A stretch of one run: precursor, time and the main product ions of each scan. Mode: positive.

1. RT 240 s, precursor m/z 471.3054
103.0637(0.199) / 142.1232(0.204) / 151.1110(0.158) / 191.1249(0.194) / 209.1542(0.168) / 212.0703(0.179) / 226.0725(0.179) / 254.1324(0.199) / 261.1058(0.230) / 284.1875(0.199) / 299.1664(0.173) / 302.0772(0.184) / 310.1689(0.204) / 324.2157(0.163) / 338.2305(0.199) / 371.2129(0.357) / 462.1530(0.163) / 471.3059(1.000)

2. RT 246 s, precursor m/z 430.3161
97.1210(0.207) / 123.1164(0.176) / 136.0871(0.218) / 153.0889(0.176) / 188.0919(0.197) / 189.1128(0.466) / 212.1108(0.202) / 227.1279(0.943) / 228.1301(0.202) / 243.1217(0.202) / 245.1401(0.264) / 254.0942(0.259) / 303.1095(0.181) / 305.2143(0.192) / 365.2326(0.207) / 413.2212(1.000) / 414.2043(0.192) / 428.2589(0.181)

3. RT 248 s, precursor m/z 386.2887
94.0700(0.100) / 107.0829(0.110) / 121.1050(0.100) / 135.1201(0.094) / 137.1369(0.129) / 144.1053(0.185) / 151.1069(0.103) / 153.0889(0.094) / 165.1549(0.107) / 174.1077(0.132) / 189.1128(0.122) / 199.1370(0.103) / 242.1124(0.138) / 295.1909(0.110) / 325.2025(0.157) / 350.1995(0.113) / 353.2001(0.119) / 386.2910(1.000)

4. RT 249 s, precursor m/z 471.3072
102.0915(0.520) / 103.0861(0.268) / 208.0759(0.268) / 217.1586(0.276) / 245.1342(0.276) / 247.1338(0.283) / 259.2057(0.354) / 260.2005(0.268) / 261.1136(0.268) / 274.1115(0.283) / 277.2146(0.378) / 293.1408(0.260) / 370.2372(0.323) / 390.6583(0.283) / 451.3095(0.331) / 452.8424(0.268) / 469.1801(0.346) / 471.3029(1.000)

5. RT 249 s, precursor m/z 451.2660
96.0897(0.104) / 142.0973(0.120) / 146.0750(0.104) / 199.1478(0.123) / 225.0769(0.140) / 225.1516(0.123) / 251.1228(0.130) / 309.1646(0.257) / 310.1683(0.159) / 335.1797(0.205) / 387.2108(0.185) / 431.2596(0.107) / 433.2660(0.130) / 434.2507(0.146) / 448.8506(0.107) / 449.2089(0.208) / 449.2547(0.282) / 451.2661(1.000)

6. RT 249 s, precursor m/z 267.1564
136.0874(0.156) / 145.1066(0.200) / 156.1747(0.156) / 205.1618(0.119) / 205.1817(0.170) / 219.1028(0.207) / 220.1652(0.222) / 223.2610(0.178) / 231.1949(0.170) / 238.0767(0.230) / 248.0833(0.207) / 249.1463(0.215) / 250.1484(0.200) / 251.1257(0.178) / 256.1272(0.178) / 267.1553(1.000)

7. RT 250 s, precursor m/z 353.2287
123.0415(0.112) / 143.0009(0.100) / 165.1373(0.139) / 167.1086(0.143) / 173.1057(0.120) / 177.1271(0.112) / 182.1316(0.135) / 187.0940(0.124) / 223.0944(0.147) / 232.1194(0.104) / 235.1878(0.100) / 267.2214(0.108) / 269.1259(0.131) / 332.2729(0.124) / 342.6772(0.116) / 351.1733(0.100) / 351.2098(0.171) / 353.2321(1.000)

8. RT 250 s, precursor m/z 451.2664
165.0867(0.114) / 213.1101(0.098) / 220.1475(0.120) / 228.1467(0.114) / 233.1576(0.104) / 235.1298(0.098) / 239.1287(0.095) / 266.1027(0.139) / 293.0364(0.095) / 319.1977(0.132) / 333.1811(0.101) / 424.7376(0.110) / 432.2568(0.101) / 433.2616(0.155) / 443.5251(0.148) / 449.2119(0.265) / 449.2468(0.451) / 451.2644(1.000)

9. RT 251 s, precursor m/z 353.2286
121.0615(0.131) / 137.0603(0.099) / 167.0726(0.146) / 170.1187(0.122) / 182.0833(0.141) / 214.1436(0.136) / 221.0469(0.108) / 235.0934(0.211) / 261.1911(0.169) / 267.1467(0.188) / 271.1719(0.122) / 319.1590(0.108) / 333.1813(0.174) / 335.1326(0.122) / 335.2128(0.103) / 346.1738(0.122) / 351.2155(0.178) / 353.2311(1.000)

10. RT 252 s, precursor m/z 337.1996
97.0644(0.106) / 159.0902(0.119) / 171.1176(0.119) / 178.1226(0.115) / 191.1391(0.128) / 202.1296(0.106) / 206.0214(0.119) / 206.0786(0.110) / 211.0714(0.097) / 215.1414(0.106) / 239.1104(0.150) / 240.1154(0.198) / 245.0907(0.194) / 248.1619(0.115) / 254.0917(0.110) / 319.1944(0.119) / 335.1930(0.128) / 337.1975(1.000)

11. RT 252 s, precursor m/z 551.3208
95.0521(0.270) / 115.0531(0.296) / 121.0965(0.322) / 165.0837(0.287) / 189.0551(0.278) / 266.1159(0.278) / 290.2207(0.304) / 309.1682(0.348) / 335.1759(0.278) / 346.2739(0.278) / 355.2100(0.304) / 419.2602(0.339) / 489.2859(0.278) / 505.2683(0.313) / 533.2932(0.435) / 549.2604(0.330) / 549.3047(0.870) / 551.3249(1.000)

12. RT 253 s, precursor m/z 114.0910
113.9639(0.135) / 114.0681(0.147) / 114.0922(1.000)

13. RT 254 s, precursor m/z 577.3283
161.0576(0.818) / 161.1309(0.727) / 177.1268(0.727) / 245.0713(0.704) / 267.1557(0.795) / 283.2161(0.773) / 293.1244(0.727) / 295.1538(0.886) / 306.1404(0.841) / 324.0793(0.795) / 333.1949(0.727) / 335.2009(1.000) / 337.1981(0.750) / 341.6671(0.727) / 369.1822(0.773) / 528.3501(0.750) / 539.2870(0.727) / 557.3096(0.841)

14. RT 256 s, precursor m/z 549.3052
105.1097(0.276) / 141.0901(0.315) / 165.1244(0.283) / 184.0852(0.378) / 207.1346(0.260) / 267.1138(0.252) / 311.1931(0.252) / 332.2219(0.268) / 334.2104(0.283) / 351.1637(0.370) / 378.2336(0.315) / 391.2172(0.260) / 435.0476(0.268) / 531.2387(0.276) / 547.1691(0.283) / 547.2855(0.370) / 547.3297(0.291) / 549.3027(1.000)

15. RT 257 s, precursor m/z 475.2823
95.0867(0.118) / 105.0707(0.101) / 137.1321(0.101) / 139.1075(0.112) / 149.1231(0.112) / 243.2073(0.142) / 245.1427(0.133) / 261.1060(0.198) / 261.2211(0.130) / 279.2270(0.391) / 281.2441(0.115) / 297.2403(0.189) / 440.2150(0.109) / 457.2191(0.166) / 457.2787(0.121) / 458.2429(0.115) / 473.3188(0.121) / 475.2766(1.000)

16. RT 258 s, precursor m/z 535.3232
149.0696(0.261) / 157.0965(0.199) / 165.1292(0.248) / 191.1963(0.205) / 205.1213(0.211) / 207.1370(0.217) / 239.1218(0.211) / 280.1477(0.236) / 464.2098(0.224) / 477.3018(0.217) / 507.2381(0.205) / 509.2495(0.304) / 514.2682(0.224) / 517.2996(0.273) / 519.3325(0.273) / 521.3193(0.205) / 533.3003(0.255) / 535.3239(1.000)

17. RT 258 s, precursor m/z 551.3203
104.1054(0.203) / 175.0759(0.198) / 184.0713(0.308) / 203.1429(0.198) / 208.1098(0.198) / 235.1261(0.198) / 325.1628(0.221) / 333.1402(0.192) / 333.1656(0.192) / 335.1734(0.203) / 435.2367(0.215) / 451.2280(0.250) / 491.1847(0.203) / 512.2650(0.215) / 533.3390(0.198) / 549.3016(1.000) / 549.3445(0.209) / 551.3238(0.901)

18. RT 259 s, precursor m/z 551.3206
184.0669(0.229) / 223.0998(0.177) / 225.1157(0.182) / 231.1429(0.212) / 265.1425(0.206) / 270.1488(0.177) / 277.1393(0.182) / 283.1490(0.182) / 323.0905(0.194) / 333.1948(0.188) / 334.2170(0.182) / 388.1854(0.182) / 393.2200(0.224) / 408.2086(0.177) / 533.2776(0.182) / 548.2601(0.212) / 549.3043(0.465) / 551.3144(1.000)

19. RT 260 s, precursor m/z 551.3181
86.0958(0.254) / 151.0730(0.203) / 175.1134(0.277) / 189.1006(0.237) / 191.0911(0.203) / 209.1124(0.254) / 225.1278(0.277) / 251.1205(0.243) / 261.1106(0.328) / 291.1476(0.254) / 309.1673(0.215) / 310.1696(0.209) / 315.2042(0.260) / 431.8307(0.271) / 493.2761(0.282) / 521.2375(0.226) / 549.3074(0.717) / 551.3135(1.000)

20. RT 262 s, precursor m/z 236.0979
101.0612(0.202) / 119.0823(0.193) / 125.0956(0.513) / 149.0069(0.277) / 161.1010(0.202) / 163.0379(0.160) / 168.1736(0.193) / 178.1306(0.193) / 180.1697(0.101) / 184.1179(0.227) / 201.0975(0.193) / 201.1257(0.160) / 217.0443(0.227) / 219.0912(0.269) / 220.0679(0.185) / 227.0607(0.395) / 234.1538(0.193) / 236.1004(1.000)

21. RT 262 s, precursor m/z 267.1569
95.0502(0.170) / 121.0637(0.165) / 134.0992(0.170) / 135.1205(0.160) / 169.1228(0.134) / 185.1164(0.144) / 205.0193(0.139) / 205.1220(0.139) / 212.0940(0.201) / 225.0531(0.113) / 228.0326(0.150) / 231.1406(0.170) / 238.1844(0.144) / 244.2590(0.108) / 247.1089(0.175) / 249.1134(0.134) / 249.1700(0.113) / 267.1548(1.000)

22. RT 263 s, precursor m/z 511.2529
105.0730(0.351) / 125.0991(0.509) / 223.0943(0.316) / 245.1559(0.307) / 268.1694(0.281) / 293.2033(0.281) / 295.2084(0.281) / 323.1436(0.491) / 377.2660(0.342) / 444.1332(0.316) / 477.3133(0.298) / 479.2234(0.324) / 479.2670(0.281) / 487.7843(0.281) / 507.5174(0.290) / 509.2682(0.597) / 509.3118(0.360) / 511.2485(1.000)

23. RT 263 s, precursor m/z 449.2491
81.0318(0.254) / 93.0377(0.232) / 97.0643(0.239) / 133.0665(0.254) / 134.0656(0.239) / 161.1210(0.232) / 167.1420(0.261) / 179.0679(0.493) / 283.9577(0.232) / 289.0917(0.232) / 293.1454(0.225) / 323.0876(0.232) / 347.2116(0.225) / 417.2233(0.239) / 433.2772(0.370) / 447.2055(0.319) / 447.2406(0.413) / 449.2507(1.000)

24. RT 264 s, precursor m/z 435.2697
137.0231(0.293) / 151.0804(0.268) / 195.1328(0.260) / 201.1343(0.285) / 206.0930(0.333) / 215.1299(0.276) / 225.0741(0.260) / 233.1119(0.276) / 247.0746(0.276) / 267.1794(0.268) / 281.1764(0.333) / 295.1987(0.358) / 335.2239(0.512) / 339.0523(0.317) / 397.2299(0.293) / 433.2225(0.390) / 433.2618(0.813) / 435.2689(1.000)

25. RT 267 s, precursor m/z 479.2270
109.0596(0.271) / 140.0461(0.271) / 175.0810(0.305) / 211.1139(0.288) / 217.1754(0.280) / 220.1083(0.288) / 231.1153(0.288) / 232.1428(0.339) / 245.1426(0.339) / 249.1066(0.280) / 275.1698(0.271) / 316.6647(0.305) / 341.2287(0.271) / 359.1905(0.280) / 364.1746(0.280) / 401.2211(0.280) / 461.0952(0.305) / 479.2217(1.000)

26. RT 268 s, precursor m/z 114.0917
105.9748(0.040) / 114.0915(1.000)

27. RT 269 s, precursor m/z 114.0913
113.5942(0.153) / 114.0911(1.000)

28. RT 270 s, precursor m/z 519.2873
109.0661(0.506) / 149.1303(0.418) / 151.1091(0.544) / 165.0984(0.468) / 183.0918(0.468) / 203.1040(0.392) / 220.1350(0.418) / 251.0713(0.392) / 264.1789(0.405) / 278.1147(0.456) / 291.1703(0.785) / 358.1987(0.557) / 359.2322(0.430) / 391.2044(0.392) / 419.2055(0.405) / 419.2667(0.456) / 503.3324(0.759) / 517.2762(1.000)

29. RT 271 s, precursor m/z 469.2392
99.0438(0.522) / 121.0588(0.208) / 173.1391(0.208) / 189.1036(0.195) / 189.1228(0.214) / 213.1152(0.214) / 225.1067(0.346) / 227.1663(0.321) / 233.0793(0.245) / 248.0511(0.214) / 298.1885(0.226) / 363.6656(0.214) / 366.1307(0.226) / 466.2713(0.220) / 467.2068(0.201) / 467.2629(0.560) / 467.4632(0.214) / 469.2381(1.000)

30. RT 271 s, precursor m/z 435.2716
83.0464(0.099) / 97.1013(0.086) / 117.0563(0.091) / 151.0993(0.097) / 158.1139(0.091) / 163.1110(0.088) / 177.0629(0.097) / 181.0908(0.113) / 205.1183(0.086) / 211.1660(0.086) / 227.1333(0.099) / 247.1266(0.091) / 270.1289(0.088) / 273.1420(0.110) / 289.1111(0.091) / 433.2113(0.149) / 433.2523(0.168) / 435.2708(1.000)

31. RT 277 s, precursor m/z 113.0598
96.0796(0.304) / 113.0596(1.000)

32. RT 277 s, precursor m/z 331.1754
87.0405(0.164) / 112.9391(0.192) / 113.0604(1.000) / 114.0657(0.185) / 123.1228(0.343) / 137.0668(0.212) / 151.1140(0.219) / 191.0998(0.240) / 194.0735(0.199) / 195.1347(0.226) / 225.0522(0.178) / 237.1642(0.226) / 266.1148(0.212) / 270.1584(0.164) / 315.1570(0.205) / 315.2030(0.219) / 322.1709(0.212) / 329.2404(0.199)

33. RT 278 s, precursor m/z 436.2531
77.0116(0.043) / 112.9201(0.045) / 113.0594(1.000) / 113.0881(0.044) / 114.0624(0.100) / 173.1313(0.054) / 220.1320(0.044) / 221.0075(0.041) / 227.1346(0.040) / 249.1480(0.044) / 319.1811(0.063) / 373.1951(0.041) / 377.2340(0.062) / 399.2332(0.066) / 417.2556(0.054) / 419.2748(0.069) / 434.2504(0.076) / 436.2573(0.393)

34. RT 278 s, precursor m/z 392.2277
113.0599(1.000) / 113.0895(0.099) / 114.0651(0.312) / 125.0956(0.114) / 163.1238(0.114) / 169.0858(0.099) / 183.0998(0.103) / 187.1452(0.118) / 191.0998(0.114) / 241.0411(0.118) / 247.0892(0.110) / 276.1950(0.140) / 279.1618(0.107) / 286.1189(0.103) / 309.2281(0.103) / 337.2345(0.125) / 376.2111(0.129) / 392.2263(0.375)

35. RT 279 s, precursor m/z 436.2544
107.0848(0.137) / 113.0597(1.000) / 114.0664(0.154) / 165.0933(0.145) / 171.0987(0.162) / 175.0864(0.124) / 191.1053(0.154) / 195.0458(0.132) / 214.1428(0.128) / 244.0962(0.150) / 267.1652(0.132) / 275.1601(0.132) / 326.1509(0.137) / 347.2033(0.124) / 391.2084(0.145) / 417.2581(0.124) / 418.2733(0.132) / 434.2534(0.188)

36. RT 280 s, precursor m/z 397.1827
101.0678(0.191) / 125.0965(0.184) / 135.1177(0.191) / 147.1018(0.204) / 161.0777(0.217) / 165.0831(0.224) / 174.1312(0.224) / 180.0542(0.197) / 183.1404(0.184) / 213.0892(0.217) / 277.1857(0.211) / 285.1464(0.250) / 301.1605(0.204) / 313.6776(0.184) / 381.2365(0.197) / 395.2129(0.204) / 395.2920(0.204) / 397.1810(1.000)

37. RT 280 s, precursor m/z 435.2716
95.0479(0.109) / 121.0720(0.097) / 125.0952(0.091) / 139.9449(0.119) / 177.1320(0.091) / 209.1223(0.088) / 226.2220(0.088) / 241.0103(0.109) / 264.1985(0.088) / 279.1952(0.091) / 399.2654(0.094) / 415.2660(0.100) / 416.2305(0.100) / 418.2603(0.103) / 433.1882(0.134) / 433.2575(0.192) / 433.3307(0.119) / 435.2728(1.000)

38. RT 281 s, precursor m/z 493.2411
95.0810(0.201) / 125.0931(0.201) / 155.1062(0.201) / 165.0551(0.201) / 179.0723(0.234) / 187.1427(0.195) / 213.0778(0.227) / 229.1280(0.201) / 249.1153(0.227) / 267.1624(0.201) / 305.0926(0.201) / 357.2878(0.221) / 379.2021(0.201) / 417.2676(0.201) / 453.7363(0.208) / 475.1554(0.227) / 491.2653(0.279) / 493.2418(1.000)

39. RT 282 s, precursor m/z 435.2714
109.0642(0.193) / 135.0808(0.170) / 177.1242(0.182) / 227.1187(0.182) / 235.1295(0.182) / 236.1291(0.193) / 241.1528(0.159) / 289.1760(0.244) / 295.1705(0.165) / 311.0558(0.210) / 319.1474(0.182) / 339.1457(0.159) / 365.2327(0.182) / 388.2093(0.199) / 417.2497(0.170) / 418.2648(0.182) / 433.2600(0.244) / 435.2696(1.000)

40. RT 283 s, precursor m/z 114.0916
113.8280(0.182) / 114.0576(0.281) / 114.0918(1.000)

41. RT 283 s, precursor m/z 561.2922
99.0422(0.368) / 123.0791(0.379) / 153.0917(0.411) / 189.1086(0.663) / 227.1281(0.989) / 245.1361(0.674) / 296.1127(0.411) / 305.2045(0.379) / 349.2140(0.474) / 373.1852(0.453) / 397.2295(1.000) / 415.2223(0.832) / 523.2779(0.400) / 524.3490(0.505) / 525.2565(0.389) / 526.2615(0.432) / 527.3231(0.558) / 559.2856(0.653)

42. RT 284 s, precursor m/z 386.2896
103.0252(0.120) / 109.1017(0.167) / 140.1076(0.143) / 149.1329(0.128) / 161.1309(0.159) / 183.1189(0.140) / 192.0758(0.143) / 199.0828(0.116) / 210.0998(0.151) / 217.1024(0.124) / 231.0794(0.174) / 239.1344(0.136) / 245.0682(0.163) / 273.0601(0.128) / 309.2144(0.128) / 334.6761(0.124) / 347.1257(0.132) / 386.2906(1.000)

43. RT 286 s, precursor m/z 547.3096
171.1024(0.431) / 175.0957(0.477) / 189.1075(0.697) / 199.0944(0.440) / 213.1107(0.642) / 245.1333(0.440) / 341.1930(0.615) / 355.1947(0.431) / 359.2104(0.495) / 373.2232(0.688) / 383.2038(0.431) / 387.2010(0.752) / 387.2316(0.991) / 394.6856(0.431) / 411.2754(0.495) / 416.2434(0.404) / 529.2958(1.000) / 545.3394(0.707)

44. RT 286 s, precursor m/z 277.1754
109.1054(0.232) / 150.0873(0.214) / 171.1141(0.312) / 203.0355(0.241) / 218.1447(0.161) / 223.0666(0.303) / 231.9575(0.179) / 243.1536(0.196) / 245.0925(0.223) / 258.1506(0.250) / 258.2210(0.232) / 259.1788(0.259) / 275.2720(0.277) / 277.1769(1.000)

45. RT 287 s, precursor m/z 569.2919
107.0869(0.109) / 180.0781(0.172) / 197.0758(0.101) / 223.1443(0.101) / 227.0660(0.093) / 227.1291(0.180) / 231.1306(0.101) / 251.0883(0.096) / 251.1250(0.123) / 254.1129(0.098) / 359.2058(0.109) / 381.1906(0.202) / 395.2047(0.131) / 503.8438(0.098) / 566.3172(0.164) / 566.3714(0.128) / 567.3207(0.139) / 569.2936(1.000)

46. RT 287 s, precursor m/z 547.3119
175.0548(0.322) / 189.1103(0.557) / 213.1095(0.409) / 213.1589(0.313) / 227.1259(1.000) / 229.1126(0.313) / 233.1210(0.313) / 245.1365(0.696) / 291.1329(0.530) / 369.2236(0.409) / 373.2214(0.452) / 387.1934(0.409) / 387.2387(0.513) / 484.1918(0.339) / 511.2904(0.452) / 529.2995(0.922) / 545.2750(0.400) / 545.3373(0.583)

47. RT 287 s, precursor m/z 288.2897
101.0938(0.225) / 105.0523(0.275) / 106.0836(0.308) / 116.0695(0.292) / 117.0629(0.292) / 147.1186(0.258) / 151.1165(0.250) / 155.0849(0.242) / 163.0728(0.300) / 182.1095(0.267) / 183.1187(0.250) / 211.1343(0.258) / 213.2636(0.267) / 225.1748(0.258) / 233.0823(0.283) / 253.1984(1.000) / 253.2407(0.258) / 271.2082(0.608)

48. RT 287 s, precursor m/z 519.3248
121.1027(0.170) / 144.1171(0.155) / 187.0662(0.155) / 197.0925(0.155) / 238.1114(0.215) / 241.1586(0.160) / 309.1790(0.160) / 315.1518(0.165) / 318.1800(0.175) / 377.1953(0.345) / 382.2090(0.235) / 424.1620(0.155) / 482.2787(0.160) / 485.0993(0.160) / 485.3304(0.215) / 517.2761(0.355) / 517.3088(0.235) / 519.3273(1.000)

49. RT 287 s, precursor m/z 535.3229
161.1004(0.177) / 181.0576(0.234) / 184.0679(0.206) / 225.1102(0.274) / 251.1187(0.200) / 261.1483(0.183) / 270.0865(0.189) / 317.2038(0.223) / 330.1589(0.189) / 341.2105(0.194) / 361.1863(0.177) / 437.2549(0.183) / 475.2933(0.292) / 499.3233(0.189) / 517.2982(0.211) / 533.2631(0.251) / 533.3165(0.423) / 535.3212(1.000)

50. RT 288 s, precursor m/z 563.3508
119.0844(0.255) / 153.0967(0.208) / 191.1099(0.221) / 269.1360(0.275) / 309.1487(0.282) / 319.1873(0.269) / 327.1946(0.215) / 333.1762(0.302) / 336.1505(0.242) / 365.2450(0.255) / 463.2568(0.215) / 464.2886(0.242) / 479.2981(0.248) / 488.2556(0.242) / 521.2938(0.221) / 545.2617(0.242) / 561.3401(0.416) / 563.3577(1.000)

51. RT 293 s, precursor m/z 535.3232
99.0431(0.330) / 164.0715(0.303) / 175.1445(0.284) / 184.0728(0.587) / 209.1598(0.312) / 219.1406(0.321) / 249.1912(0.321) / 258.1193(0.330) / 286.1495(0.385) / 335.2301(0.404) / 373.2167(0.440) / 393.2209(0.707) / 396.7268(0.293) / 517.2801(0.303) / 517.3161(0.468) / 533.2679(0.707) / 533.3132(0.872) / 535.3220(1.000)

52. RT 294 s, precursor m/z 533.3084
111.0742(0.696) / 123.1188(0.761) / 184.0798(0.761) / 241.1040(0.739) / 243.1395(0.717) / 249.1571(0.870) / 277.1508(0.848) / 322.0396(0.761) / 339.6718(0.761) / 343.2156(0.717) / 441.2422(0.804) / 449.1459(0.826) / 491.3094(0.717) / 497.2939(0.717) / 530.3259(1.000) / 531.2958(0.783) / 531.3368(0.739) / 533.3141(0.891)

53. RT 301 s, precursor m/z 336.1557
93.0781(0.217) / 108.0270(0.242) / 108.0435(0.242) / 121.1140(0.208) / 124.1110(0.542) / 136.0519(0.517) / 137.0579(0.275) / 194.0991(0.317) / 237.0638(0.308) / 242.1359(0.233) / 263.0804(0.217) / 273.1529(0.200) / 281.0492(0.275) / 283.0894(0.250) / 285.1068(0.200) / 294.2035(0.208) / 313.1250(0.267) / 336.1569(1.000)

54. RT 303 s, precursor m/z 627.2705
161.0659(0.191) / 213.1133(0.372) / 227.0578(0.241) / 227.1247(0.332) / 261.1079(0.171) / 357.1462(0.206) / 371.2609(0.181) / 439.1630(0.407) / 440.1684(0.347) / 455.1920(0.191) / 457.1811(0.362) / 471.1937(0.216) / 575.3564(0.216) / 611.3985(0.186) / 625.0350(0.176) / 625.3327(0.437) / 625.4109(0.186) / 627.2729(1.000)

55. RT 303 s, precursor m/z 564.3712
93.0688(0.301) / 171.1037(0.292) / 200.1078(0.301) / 203.1364(0.292) / 217.1416(0.336) / 235.1213(0.292) / 246.1430(0.318) / 269.0679(0.318) / 288.1318(0.310) / 344.2393(0.292) / 345.2044(0.318) / 349.1562(0.301) / 359.2435(0.451) / 363.1440(0.292) / 529.3378(1.000) / 557.2841(0.425) / 561.2939(0.327) / 561.3430(0.336)

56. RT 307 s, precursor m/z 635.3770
125.0953(0.250) / 128.0820(0.338) / 139.0841(0.272) / 155.1086(0.522) / 160.1264(0.287) / 227.1291(0.302) / 322.1500(0.309) / 335.1864(0.294) / 378.6903(0.279) / 387.2404(0.302) / 436.3149(0.250) / 518.0646(0.272) / 615.3563(0.287) / 633.3071(0.257) / 633.3444(0.323) / 633.3806(0.478) / 633.4383(0.309) / 635.3770(1.000)

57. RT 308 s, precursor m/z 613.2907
157.0920(0.250) / 165.0938(0.257) / 171.0811(0.257) / 227.0562(0.319) / 235.0872(0.278) / 245.0668(0.299) / 268.1305(0.299) / 283.0786(0.271) / 366.6849(0.326) / 425.1827(0.799) / 426.1914(0.486) / 428.2089(0.264) / 471.1754(0.326) / 504.5521(0.326) / 610.3276(0.292) / 611.3000(0.604) / 611.3360(0.451) / 613.2939(1.000)

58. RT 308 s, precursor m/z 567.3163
99.0462(0.308) / 125.0956(0.265) / 139.1126(0.273) / 201.1341(0.308) / 217.1000(0.299) / 237.1466(0.282) / 275.1643(0.291) / 283.1531(0.273) / 296.1333(0.282) / 337.1991(0.282) / 357.1755(0.299) / 379.1175(0.273) / 381.2324(0.291) / 400.2819(0.342) / 564.3250(0.325) / 565.2988(0.803) / 565.3722(0.590) / 567.3126(1.000)

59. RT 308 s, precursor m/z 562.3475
95.0462(0.574) / 173.0927(0.648) / 189.1153(0.648) / 213.1149(0.555) / 220.1003(0.630) / 245.1382(0.778) / 252.2063(0.611) / 257.0908(0.593) / 348.1514(0.648) / 349.1889(0.574) / 363.1773(0.593) / 383.2116(0.666) / 383.2662(0.574) / 482.2848(0.611) / 485.2238(0.648) / 507.3318(0.611) / 543.3465(1.000) / 562.3559(0.925)

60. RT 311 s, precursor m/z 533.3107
133.0816(0.295) / 133.1068(0.348) / 157.0643(0.259) / 165.0347(0.330) / 185.0320(0.357) / 226.1055(0.277) / 263.1543(0.295) / 307.2078(0.286) / 309.1656(0.286) / 324.1370(0.268) / 351.2083(0.295) / 359.1725(0.259) / 369.2247(0.295) / 428.4349(0.268) / 450.0280(0.312) / 489.2805(0.277) / 530.3458(0.295) / 533.3117(1.000)

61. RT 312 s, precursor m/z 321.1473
97.1055(0.177) / 123.1232(0.171) / 125.0921(0.171) / 126.0976(0.188) / 165.0084(0.210) / 171.1236(0.182) / 189.1076(0.232) / 209.0494(0.249) / 227.0602(0.160) / 227.0988(0.193) / 236.1000(0.193) / 244.1405(0.166) / 245.0711(0.403) / 263.0842(0.724) / 264.0827(0.287) / 277.1378(0.221) / 302.1019(0.542) / 321.1477(1.000)

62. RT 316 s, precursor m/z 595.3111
119.1211(0.276) / 131.0812(0.325) / 178.0956(0.333) / 183.0974(0.325) / 207.1429(0.309) / 267.1851(0.398) / 283.1526(0.285) / 289.1523(0.285) / 345.1659(0.293) / 354.7213(0.293) / 359.6820(0.366) / 367.1152(0.276) / 466.6506(0.268) / 482.0870(0.276) / 482.2707(0.301) / 593.3217(1.000) / 593.3848(0.333) / 595.3112(0.756)

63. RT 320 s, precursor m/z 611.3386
123.0364(0.135) / 139.0930(0.131) / 163.0878(0.219) / 193.1199(0.143) / 207.0906(0.135) / 227.1209(0.194) / 229.1362(0.169) / 263.1567(0.135) / 324.1106(0.160) / 336.1631(0.135) / 409.2155(0.135) / 423.2311(0.245) / 439.2384(0.152) / 454.2056(0.173) / 455.7773(0.143) / 609.3134(0.181) / 609.3719(0.190) / 611.3337(1.000)

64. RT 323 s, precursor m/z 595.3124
163.0778(0.231) / 211.0936(0.218) / 231.0577(0.231) / 271.1641(0.238) / 280.1573(0.252) / 281.1774(0.218) / 337.1048(0.333) / 337.1537(0.231) / 342.2447(0.224) / 358.1682(0.313) / 378.2206(0.286) / 393.2036(0.218) / 436.2307(0.252) / 437.2191(0.245) / 438.2337(0.224) / 593.2427(0.231) / 593.3229(0.395) / 595.3098(1.000)

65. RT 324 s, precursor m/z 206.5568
105.0346(1.000) / 106.0383(0.146) / 154.9792(0.183) / 160.9905(0.329) / 162.9887(0.165) / 165.9898(0.049) / 179.0000(0.268) / 184.0034(0.146) / 193.9373(0.116) / 195.0454(0.634) / 197.0094(0.262) / 198.0159(0.159) / 204.0521(0.213)

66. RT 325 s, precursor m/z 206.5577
105.0326(1.000) / 106.0386(0.278) / 160.9895(0.290) / 161.9910(0.176) / 179.0037(0.318) / 186.1606(0.136) / 189.1231(0.074) / 195.0099(0.125) / 195.0460(0.528) / 197.0101(0.375) / 197.1012(0.062) / 197.1823(0.091) / 204.0592(0.273) / 204.9960(0.119)

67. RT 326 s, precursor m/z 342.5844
105.0351(0.927) / 106.0325(0.266) / 149.0601(1.000) / 149.1305(0.226) / 150.0621(0.226) / 163.0833(0.218) / 194.9682(0.258) / 199.1404(0.282) / 212.9877(0.218) / 215.1293(0.226) / 230.9947(0.218) / 240.2290(0.218) / 241.0384(0.234) / 253.7928(0.581) / 283.0265(0.637) / 289.0270(0.282) / 291.2591(0.250) / 325.2637(0.266)

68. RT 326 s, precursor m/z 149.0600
105.0351(0.200) / 149.0597(1.000)

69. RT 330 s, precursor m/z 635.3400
160.1210(0.103) / 169.1142(0.103) / 190.1154(0.112) / 209.1480(0.106) / 251.1216(0.127) / 273.1452(0.109) / 319.2173(0.146) / 331.2125(0.124) / 337.1120(0.221) / 337.2306(0.106) / 348.1463(0.109) / 354.2181(0.133) / 375.2097(0.133) / 615.3622(0.115) / 615.8640(0.112) / 632.3653(0.115) / 633.3539(0.139) / 635.3387(1.000)

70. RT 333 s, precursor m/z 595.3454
154.0663(0.244) / 221.1293(0.244) / 241.0818(0.252) / 245.1401(0.269) / 252.2027(0.260) / 253.1462(0.260) / 255.1207(0.260) / 330.2101(0.244) / 343.3554(0.244) / 377.6952(0.344) / 423.2288(0.260) / 550.3458(0.252) / 561.4455(0.302) / 562.4038(0.378) / 592.3208(0.319) / 593.3218(0.319) / 593.3547(0.311) / 595.3439(1.000)

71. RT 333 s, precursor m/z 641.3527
93.0684(0.257) / 161.0956(0.279) / 171.1046(0.302) / 217.1378(0.257) / 227.1296(0.941) / 299.1976(0.257) / 333.1479(0.257) / 373.2920(0.302) / 379.2022(0.338) / 397.2226(0.779) / 415.2326(0.574) / 416.2379(0.691) / 451.2328(0.294) / 453.2537(0.890) / 521.7748(0.309) / 593.2900(0.360) / 623.3390(1.000) / 624.3479(0.654)

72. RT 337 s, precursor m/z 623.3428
171.0963(0.083) / 185.1348(0.083) / 207.1371(0.105) / 209.1129(0.120) / 211.0936(0.112) / 299.1505(0.102) / 367.1761(0.134) / 417.1820(0.090) / 435.1924(0.115) / 435.2371(0.193) / 436.2425(0.081) / 437.2180(0.144) / 465.2491(0.122) / 585.3591(0.085) / 588.2777(0.081) / 621.3174(0.107) / 621.3869(0.154) / 623.3418(1.000)

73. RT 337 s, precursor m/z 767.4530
97.0210(0.178) / 125.0596(0.189) / 191.1083(0.178) / 205.1642(0.173) / 209.1155(0.260) / 212.1369(0.184) / 285.1163(0.189) / 299.1580(0.189) / 304.1644(0.254) / 327.1195(0.189) / 333.1841(0.189) / 428.2162(0.200) / 511.3324(0.189) / 581.3310(0.178) / 649.3161(0.178) / 764.3840(0.211) / 765.4160(0.546) / 767.4568(1.000)

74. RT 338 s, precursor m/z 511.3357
99.0839(0.159) / 103.0518(0.164) / 123.0769(0.146) / 173.1136(0.155) / 195.0298(0.155) / 198.1599(0.159) / 212.1114(0.168) / 265.1810(0.141) / 277.1832(0.191) / 293.2071(0.150) / 302.0745(0.173) / 324.1233(0.164) / 359.2109(0.150) / 386.1999(0.191) / 435.2184(0.218) / 447.2786(0.159) / 509.3570(0.155) / 511.3422(1.000)

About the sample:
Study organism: Homo sapiens
MS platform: maXis
Run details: material: shirt swab; time: Week 8; method: reverse phase C18, positive ESI, Maxis Impact II
Project: Lululemon clothes study
